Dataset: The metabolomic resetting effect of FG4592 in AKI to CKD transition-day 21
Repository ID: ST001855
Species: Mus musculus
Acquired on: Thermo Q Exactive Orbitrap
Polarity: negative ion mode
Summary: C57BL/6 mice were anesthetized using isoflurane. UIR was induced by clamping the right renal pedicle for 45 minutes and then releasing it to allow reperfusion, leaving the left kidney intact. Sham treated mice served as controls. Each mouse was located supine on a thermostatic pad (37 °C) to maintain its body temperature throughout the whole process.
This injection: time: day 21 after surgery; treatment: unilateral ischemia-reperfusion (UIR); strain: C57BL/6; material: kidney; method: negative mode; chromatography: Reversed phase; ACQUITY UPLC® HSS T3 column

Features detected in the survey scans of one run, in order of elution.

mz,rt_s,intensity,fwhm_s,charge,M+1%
246.075,103,5.2e4,8,-,-
96.008,103,4.1e4,28,-,-
138.030,103,3.9e4,31,-,-
208.054,103,3.6e4,6,-,-
284.099,103,3.1e4,6,-,-
269.088,103,3.0e4,18,-,-
172.061,105,3.2e5,8,-,-
283.142,105,3.2e5,6,-,-
362.158,105,1.8e5,6,-,-
144.029,105,1.6e5,11,-,-
348.142,105,1.5e5,6,-,-
229.084,105,1.3e5,5,-,-
305.136,105,8.9e4,6,-,-
288.121,105,5.9e4,8,-,-
201.124,105,4.3e4,22,-,-
345.215,105,4.2e4,8,-,-
105.037,105,2.7e4,14,-,-
145.086,105,2.6e4,12,-,-
287.089,106,4.8e5,6,-,-
261.008,106,4.6e5,6,-,-
159.065,106,4.6e5,6,-,-
549.168,106,4.1e5,9,-,-
324.076,106,2.6e5,5,-,-
98.023,106,2.1e5,8,-,-
163.060,106,1.6e5,35,-,-
187.072,106,1.6e5,6,-,-
199.072,106,1.4e5,6,-,-
199.108,106,1.0e5,9,-,-
342.087,106,8.1e4,5,-,-
185.003,106,6.9e4,9,-,-
217.119,106,5.9e4,8,-,-
215.092,106,5.7e4,6,-,-
304.068,106,4.6e4,14,-,-
248.077,106,3.6e4,13,-,-
163.014,106,3.2e4,25,-,-
183.077,106,2.7e4,16,-,-
160.060,108,4.7e5,6,-,-
188.092,108,4.5e5,6,-,-
201.087,108,3.8e5,5,-,-
143.081,108,3.4e5,5,-,-
142.997,108,2.7e5,6,-,-
245.114,108,2.2e5,9,-,-
173.008,108,2.1e5,8,-,-
144.011,108,2.0e5,6,-,-
183.006,108,1.9e5,9,-,-
127.014,108,1.6e5,44,-,-
202.071,108,1.4e5,14,-,-
186.076,108,1.2e5,6,-,-
226.083,108,1.1e5,8,-,-
226.996,108,1.0e5,6,-,-
231.098,108,8.7e4,8,-,-
100.021,108,8.3e4,8,-,-
200.092,108,8.3e4,11,-,-
172.006,108,6.6e4,5,-,-
197.031,108,6.0e4,8,-,-
111.007,108,5.7e4,33,-,-
228.099,108,5.4e4,6,-,-
174.022,108,4.9e4,8,-,-
127.002,108,4.7e4,14,-,-
139.002,108,4.4e4,37,-,-
255.097,108,4.4e4,5,-,-
198.076,108,3.5e4,16,-,-
241.119,108,3.4e4,14,-,-
237.061,108,3.1e4,13,-,-
165.030,108,2.7e4,21,-,-
212.056,108,2.6e4,6,-,-
190.017,110,4.1e5,8,-,-
117.054,110,1.9e5,11,-,-
356.099,110,1.4e5,8,-,-
188.056,110,1.0e5,20,-,-
231.051,110,1.0e5,6,-,-
146.027,110,7.0e4,8,-,-
215.067,110,5.6e4,11,-,-
146.081,111,4.1e5,7,-,-
312.076,111,1.6e5,6,-,-
406.184,111,7.4e4,5,-,-
157.049,111,7.1e4,11,-,-
401.168,111,6.6e4,7,-,-
178.071,111,2.8e4,16,-,-
147.029,113,2.8e5,5,-,-
115.002,113,8.0e4,52,-,-
198.032,113,5.9e4,112,-,-
217.108,113,4.2e4,8,-,-
123.019,113,4.0e4,17,-,-
94.979,113,2.9e4,27,-,-
160.006,114,2.5e5,8,-,-
227.115,114,1.4e5,7,-,-
187.060,114,7.1e4,14,-,-
178.053,114,6.0e4,3,-,-
212.999,114,2.7e4,22,-,-
195.032,115,3.1e5,5,-,-
325.017,115,2.6e5,10,-,-
340.125,115,5.4e4,4,-,-
210.088,115,5.1e4,4,-,-
171.102,115,4.7e4,12,-,-
237.055,115,8.5e4,6,-,-
270.062,115,7.2e4,11,-,-
301.104,115,4.7e4,6,-,-
160.975,115,3.4e4,15,-,-
218.963,115,3.1e4,11,-,-
